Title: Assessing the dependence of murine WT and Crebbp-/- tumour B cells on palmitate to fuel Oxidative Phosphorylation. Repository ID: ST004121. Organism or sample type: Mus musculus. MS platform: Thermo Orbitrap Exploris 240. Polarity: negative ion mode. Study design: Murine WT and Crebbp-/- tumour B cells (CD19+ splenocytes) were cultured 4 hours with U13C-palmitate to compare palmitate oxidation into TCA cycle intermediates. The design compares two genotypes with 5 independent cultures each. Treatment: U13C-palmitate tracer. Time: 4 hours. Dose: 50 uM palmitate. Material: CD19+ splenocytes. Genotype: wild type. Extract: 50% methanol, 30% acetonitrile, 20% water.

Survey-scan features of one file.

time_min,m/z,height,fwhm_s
9.20,732.723,1.7e5,11
9.20,292.934,1.5e5,10
9.20,831.797,1.1e5,8
9.20,211.009,7.3e4,16
9.20,213.186,5.8e4,9
9.20,322.045,4.2e4,7
9.20,130.087,3.7e4,37
9.22,194.942,4.6e5,9
9.22,496.863,2.9e5,18
9.22,792.323,1.1e5,7
9.22,82.961,9.9e4,14
9.22,790.375,7.2e4,20
9.22,76.093,6.1e4,9
9.22,194.933,6.0e4,8
9.22,176.969,5.1e4,8
9.22,716.762,4.1e4,15
9.24,298.858,2.5e5,19
9.24,135.021,1.9e5,3
9.24,292.914,1.9e5,12
9.24,490.881,1.4e5,13
9.24,839.363,1.1e5,7
9.24,842.787,1.0e5,10
9.24,495.867,7.5e4,13
9.24,803.294,5.8e4,6
9.24,554.779,5.5e4,31
9.25,820.755,5.6e4,20
9.25,145.051,4.4e4,86
9.27,134.018,4.2e5,3
9.27,806.754,2.4e5,17
9.27,708.776,1.3e5,16
9.27,612.803,1.2e5,9
9.27,793.799,9.9e4,12
9.27,280.848,6.0e4,10
9.27,158.127,4.1e4,85
9.27,594.840,3.5e4,11
9.28,136.024,6.8e5,4
9.28,173.046,5.3e4,7
9.28,165.021,5.3e4,7
9.28,253.217,4.6e4,12
9.30,197.895,5.3e5,7
9.30,178.884,4.1e5,4
9.30,74.025,1.6e5,100
9.30,230.991,7.2e4,8
9.30,99.009,6.5e4,31
9.30,744.810,6.5e4,11
9.30,851.336,4.3e4,8
9.30,717.343,3.7e4,7
9.31,116.007,7.8e4,8
9.31,854.761,5.5e4,11
9.31,259.022,5.2e4,6
9.31,817.744,4.7e4,19
9.31,117.056,4.4e4,7
9.31,92.022,3.9e4,19
9.31,182.046,3.8e4,85
9.31,129.092,3.7e4,16
9.33,137.028,2.8e5,9
9.33,652.756,1.9e5,26
9.33,624.800,1.9e5,31
9.33,292.915,1.4e5,16
9.33,117.010,1.2e5,8
9.33,805.772,8.9e4,9
9.33,750.733,7.8e4,22
9.33,232.998,4.4e4,7
9.33,140.035,4.3e4,43
9.33,556.830,4.0e4,27
9.33,535.787,3.6e4,11
9.33,119.017,3.6e4,7
9.34,804.791,1.7e5,17
9.34,636.796,5.1e4,15
9.34,197.082,4.6e4,15
9.34,895.919,4.2e4,10
9.34,610.840,4.1e4,9
9.36,608.836,4.8e5,32
9.36,706.813,3.0e5,22
9.36,445.053,2.4e5,8
9.36,611.799,1.6e5,25
9.36,514.819,1.3e5,22
9.36,699.965,1.1e5,27
9.36,816.763,6.4e4,9
9.36,755.802,5.9e4,9
9.36,118.014,5.4e4,7
9.36,72.993,4.3e4,27
9.36,316.910,4.2e4,33
9.38,75.009,2.7e5,6
9.38,828.736,1.2e5,19
9.38,226.987,9.0e4,504
9.38,538.819,6.7e4,24
9.38,602.991,4.6e4,29
9.38,726.770,4.3e4,16
9.38,142.051,4.2e4,93
9.39,612.803,1.1e5,12
9.39,629.135,8.6e4,9
9.39,722.777,8.5e4,15
9.39,756.783,7.2e4,15
9.39,512.833,7.2e4,17
9.39,826.773,5.8e4,26
9.39,96.977,5.6e4,6
9.39,731.741,4.9e4,12
9.39,657.824,4.3e4,11
9.41,194.901,3.3e5,4
9.41,116.929,2.3e5,7
9.41,198.899,1.1e5,11
9.41,165.058,1.0e5,11
9.41,768.756,8.0e4,9
9.41,172.958,7.6e4,8
9.41,651.878,5.1e4,11
9.41,526.834,5.0e4,25
9.41,677.780,4.9e4,17
9.41,195.997,3.8e4,49
9.42,718.786,7.4e4,21
9.42,780.729,4.0e4,12
9.44,73.030,4.6e5,303
9.44,730.759,1.6e5,24
9.44,728.796,1.2e5,27
9.44,628.792,5.5e4,29
9.44,168.991,4.8e4,8
9.44,336.887,4.5e4,9
9.44,583.793,4.1e4,25
9.44,775.759,3.6e4,8
9.45,135.093,4.9e5,12
9.45,526.823,1.4e5,30
9.45,510.847,1.1e5,36
9.45,767.774,6.9e4,20
9.45,729.777,6.4e4,20
9.45,414.886,6.3e4,33
9.45,259.022,5.9e4,8
9.45,292.934,5.1e4,13
9.45,682.752,5.0e4,13
9.45,282.995,4.0e4,196
9.45,842.738,3.6e4,19
9.47,304.992,1.5e5,11
9.47,681.770,8.8e4,18
9.47,136.991,8.2e4,63
9.47,402.968,4.4e4,11
9.48,779.747,6.9e4,18
9.48,719.768,5.8e4,17
9.48,426.914,4.9e4,16
9.48,152.986,4.6e4,13
9.48,850.717,4.6e4,22
9.48,512.863,4.6e4,28
9.48,304.982,4.5e4,22
9.48,674.738,4.4e4,27
9.48,668.815,4.2e4,11
9.48,653.758,4.1e4,26
9.48,535.037,4.0e4,6
9.48,829.718,3.5e4,9
9.50,601.988,3.9e5,31
9.50,428.856,1.0e5,31
9.50,312.977,5.8e4,9
9.50,631.799,4.7e4,14
9.50,744.760,4.4e4,27
9.51,96.960,3.4e5,14
9.51,572.790,1.3e5,24
9.51,436.828,1.0e5,30
9.51,669.798,7.9e4,20
9.51,819.925,6.7e4,28
9.51,288.997,5.7e4,43
9.53,534.805,3.6e5,32
9.53,632.782,3.1e5,27
9.53,186.104,3.0e5,8
9.53,432.856,2.9e5,36
9.53,165.058,1.0e5,54
9.53,296.895,6.3e4,20
9.53,666.758,5.9e4,15
9.53,99.045,5.4e4,30
9.53,680.788,5.3e4,22
9.53,620.808,5.3e4,18
9.53,634.789,3.9e4,7
9.53,651.878,3.7e4,12
9.55,504.011,4.2e5,48
9.55,96.972,1.5e5,15
9.55,598.786,4.7e4,28
9.55,579.803,4.2e4,19
9.55,225.999,4.2e4,10
9.56,412.870,1.3e5,46
9.56,458.853,1.1e5,33
9.56,721.948,9.8e4,33
9.56,309.061,6.8e4,99
9.56,220.179,4.6e4,258
9.56,761.001,3.8e4,6
9.58,752.741,6.2e4,26
9.58,654.764,4.9e4,27
9.59,428.847,1.2e5,42
9.59,663.025,8.8e4,8
9.59,423.161,7.1e4,34
9.59,782.984,5.4e4,8
9.59,282.020,5.3e4,7
9.59,639.782,5.2e4,12
9.61,481.050,7.5e4,8
9.62,474.813,1.3e5,35
9.62,548.805,5.1e4,49
9.62,643.944,4.8e4,33
9.62,165.021,4.2e4,8
9.64,197.895,4.6e5,4
9.64,178.884,3.3e5,4
9.64,194.900,2.3e5,4
9.65,630.818,1.8e5,29
9.65,409.145,7.8e4,38
9.65,518.820,6.1e4,29
9.65,772.714,4.2e4,15
9.65,90.019,3.9e4,189
9.65,843.869,3.7e4,20
9.67,330.879,7.6e4,45
9.67,378.886,5.9e4,40
9.67,307.007,4.3e4,42
9.68,216.928,7.3e5,98
9.68,532.841,2.3e5,37
9.68,574.798,5.9e4,37
9.68,745.891,5.8e4,38
9.68,646.782,4.7e4,9
9.68,532.829,4.3e4,50
9.68,235.170,3.6e4,66
9.68,214.883,3.6e4,113
9.70,406.034,2.7e5,71
9.70,623.970,1.2e5,43
9.70,232.902,4.7e4,88
9.70,598.949,4.7e4,11
9.72,135.093,5.0e5,215
9.72,454.838,2.1e5,41
9.72,200.986,1.1e5,24
9.72,750.777,3.7e4,10
9.73,198.918,2.9e5,93
9.73,500.972,2.6e5,13
9.73,236.984,8.5e4,38
9.73,425.081,7.4e4,9
9.73,652.801,5.3e4,27
9.73,256.917,4.9e4,48
9.73,460.028,3.5e4,10
9.75,362.051,1.2e5,11
9.75,330.870,1.0e5,62
9.75,492.823,4.4e4,33
9.75,437.177,3.7e4,43
9.75,412.857,3.6e4,32
9.75,395.846,3.5e4,31
9.76,434.864,1.9e5,51
9.76,198.992,5.9e4,22
9.76,523.057,3.5e4,9
9.78,178.884,6.7e5,4
9.78,116.929,6.7e5,5
9.78,194.901,5.4e5,4
9.78,354.838,4.4e5,4
9.78,186.104,3.0e5,159
9.78,198.893,3.0e5,6
9.78,352.850,1.6e5,4
9.78,159.066,6.6e4,321
9.81,394.846,3.3e5,32
9.81,352.890,2.0e5,33
9.81,259.022,1.2e5,8
9.81,356.999,9.5e4,7
9.81,604.969,6.7e4,16
9.81,505.997,5.4e4,8
9.82,701.942,1.4e5,18
9.82,296.869,8.3e4,26
9.82,438.853,4.1e4,39
9.82,594.772,3.5e4,35
9.84,625.947,2.0e5,23
9.84,723.925,1.2e5,21
9.84,255.913,1.1e5,48
9.84,256.910,7.2e4,31
9.84,528.960,6.9e4,22
9.84,554.823,5.1e4,45
9.84,545.968,4.6e4,48
9.86,236.903,5.4e5,40
9.86,184.986,3.2e5,6
9.86,168.981,1.4e5,15
9.86,263.475,1.3e5,23
9.86,723.910,6.2e4,49
9.86,280.910,4.5e4,60
9.86,282.963,3.8e4,5
9.87,603.966,4.4e5,18
9.87,527.970,1.1e5,32
9.87,625.934,9.4e4,29
9.87,332.891,7.7e4,23
9.87,392.857,6.3e4,35
9.87,358.887,6.2e4,49
9.87,645.922,5.6e4,20
9.87,739.889,4.5e4,18
9.87,237.902,3.7e4,26
9.89,527.958,2.6e5,28
9.89,641.911,6.3e4,16
9.89,315.880,5.7e4,26
9.89,543.935,5.2e4,27
9.89,742.068,4.7e4,7
9.89,298.047,4.5e4,39
9.89,647.915,4.0e4,34
9.89,352.861,3.5e4,34
9.90,116.929,7.2e5,4
9.90,272.883,6.0e5,5
9.90,178.884,5.2e5,4
9.90,194.901,4.1e5,4
9.90,354.838,3.7e5,4
9.90,352.850,2.6e5,4
9.90,198.893,2.4e5,4
9.90,275.872,2.0e5,6
9.90,220.900,4.0e4,46
9.92,476.820,4.9e4,69
9.92,498.845,3.5e4,33
9.93,314.880,5.1e5,37
9.93,374.847,6.3e4,18
9.93,821.901,4.9e4,15
9.93,410.868,3.7e4,21
9.95,529.955,4.0e4,32
9.96,356.861,1.5e5,54
9.96,200.943,4.6e4,94
9.96,314.961,4.6e4,33
9.98,98.967,1.4e5,53
9.98,450.829,6.1e4,52
9.98,346.056,3.6e4,42
10.00,209.030,2.4e5,34
10.00,272.924,5.2e4,49
10.01,194.928,7.0e5,4
10.04,232.893,8.8e4,119
10.04,310.053,3.8e4,102
10.06,289.068,5.8e5,8
10.06,271.057,1.7e5,8
10.06,402.011,1.1e5,12
10.07,387.044,2.6e5,8
10.07,196.923,1.2e5,8
10.07,314.896,1.1e5,8
10.07,255.903,3.9e4,11
10.07,306.998,3.6e4,15
10.09,292.914,5.8e4,16
10.09,447.011,5.2e4,8
10.14,197.895,6.7e5,4
10.14,178.884,3.7e5,5
10.14,352.850,3.4e5,4
10.14,350.860,3.0e5,9
10.14,275.872,2.4e5,4
10.14,273.883,2.3e5,9
10.14,192.911,2.2e5,7
10.14,354.839,2.0e5,7
10.14,198.893,1.7e5,9
10.14,428.838,7.9e4,5
10.15,236.023,1.3e5,8
10.15,180.952,3.8e4,159
10.17,336.888,1.9e5,101
10.17,525.993,1.2e5,49
10.17,744.084,6.1e4,8
10.18,371.538,4.8e4,8
10.18,180.981,4.5e4,52
10.18,348.912,4.0e4,11
10.18,316.877,3.5e4,42
10.20,165.041,3.4e5,181
10.20,216.916,4.7e4,106
10.20,256.910,4.7e4,9
10.20,305.069,4.5e4,10
10.20,709.122,3.9e4,8
10.22,88.988,3.7e5,9
10.22,611.145,2.1e5,9
10.22,428.016,1.4e5,129
10.22,330.902,1.2e5,10
10.22,228.921,7.6e4,9
10.22,588.075,7.0e4,8
10.22,186.965,6.5e4,9
10.22,118.999,4.0e4,38
10.22,288.950,3.9e4,13
10.22,253.924,3.8e4,13
10.23,252.924,3.0e5,16
10.23,312.891,1.3e5,13
10.25,238.910,1.8e5,136
10.25,276.895,8.3e4,132
10.25,456.846,4.9e4,46
10.26,138.971,3.4e5,8
10.26,166.975,1.1e5,7
10.26,244.952,4.3e4,5
10.29,197.895,5.0e5,4
10.29,352.850,3.3e5,4
10.29,178.884,2.8e5,4
10.29,273.883,2.8e5,5
10.29,192.911,2.5e5,5
10.29,350.860,2.5e5,4
10.29,275.872,2.4e5,4
10.29,198.893,1.4e5,6
10.29,354.839,1.2e5,4
10.31,247.057,4.2e4,7
10.32,252.915,3.2e5,28
10.32,264.942,1.6e5,8
10.32,97.960,5.4e4,14
10.32,271.925,5.0e4,24
10.32,306.998,3.6e4,11
10.34,254.904,5.5e5,12
10.34,272.914,2.5e5,9
10.34,236.893,1.1e5,10
10.34,175.937,9.8e4,9
10.34,350.892,9.4e4,29
10.34,332.881,9.1e4,22
10.34,434.854,7.1e4,13
10.34,196.932,7.1e4,8
10.34,314.871,6.1e4,14
10.34,334.870,5.4e4,10
10.34,406.025,4.8e4,10
10.34,256.900,4.5e4,13
10.34,253.914,4.2e4,20
10.34,79.957,3.5e4,87
10.36,216.919,3.5e5,9
10.36,98.956,3.4e5,9
10.36,196.923,3.2e5,5
10.36,308.048,2.3e5,9
10.36,216.909,2.1e5,7
10.36,314.896,2.0e5,8
